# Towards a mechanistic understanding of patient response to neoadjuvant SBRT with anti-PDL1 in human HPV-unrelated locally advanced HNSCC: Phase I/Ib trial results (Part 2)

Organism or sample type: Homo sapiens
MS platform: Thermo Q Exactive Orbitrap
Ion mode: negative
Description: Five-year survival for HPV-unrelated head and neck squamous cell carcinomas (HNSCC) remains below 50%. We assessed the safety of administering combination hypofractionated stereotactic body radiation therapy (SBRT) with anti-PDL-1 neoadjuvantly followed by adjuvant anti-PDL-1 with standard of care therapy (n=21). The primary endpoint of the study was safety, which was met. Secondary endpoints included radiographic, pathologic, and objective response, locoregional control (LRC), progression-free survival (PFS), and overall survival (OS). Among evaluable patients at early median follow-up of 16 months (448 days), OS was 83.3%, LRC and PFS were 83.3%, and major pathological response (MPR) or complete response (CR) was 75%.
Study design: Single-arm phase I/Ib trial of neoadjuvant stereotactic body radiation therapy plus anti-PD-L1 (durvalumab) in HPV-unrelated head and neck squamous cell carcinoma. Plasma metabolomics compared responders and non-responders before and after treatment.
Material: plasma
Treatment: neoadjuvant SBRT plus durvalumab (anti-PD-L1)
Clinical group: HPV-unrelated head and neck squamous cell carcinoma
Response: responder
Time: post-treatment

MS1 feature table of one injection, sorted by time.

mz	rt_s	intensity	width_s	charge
279.614	105	2.2e5	1	-
157.122	105	2.0e5	22	-
528.263	105	2.0e5	1	-
288.620	105	1.9e5	1	-
117.927	105	1.8e5	55	-
385.169	105	1.8e5	1	-
101.059	105	1.7e5	5	-
155.070	105	1.4e5	2	-
199.097	105	1.2e5	2	-
123.055	105	1.1e5	15	-
303.145	105	9.5e4	2	-
145.086	105	9.2e4	3	-
153.091	105	8.8e4	2	-
223.097	105	8.4e4	2	-
151.039	105	8.0e4	1	-
114.018	105	7.2e4	53	-
100.039	105	6.9e4	40	-
248.973	105	6.8e4	1	-
588.187	105	6.5e4	2	-
361.223	105	5.5e4	2	-
131.035	105	4.7e4	4	-
175.024	105	4.3e4	3	-
269.140	105	4.3e4	3	-
155.107	105	4.1e4	4	-
227.092	105	4.0e4	3	-
285.134	105	3.7e4	2	-
99.044	105	3.5e4	4	-
247.118	105	3.3e4	3	-
343.994	105	3.3e4	5	-
110.023	105	3.1e4	56	-
270.812	105	3.0e4	51	-
297.134	105	3.0e4	3	-
301.166	105	2.8e4	2	-
166.061	105	2.7e4	9	-
104.017	105	2.7e4	29	-
99.007	105	2.6e4	11	-
79.029	105	2.5e4	9	-
156.065	105	2.2e4	5	-
433.191	105	1.5e5	1	-
143.106	105	1.4e5	15	-
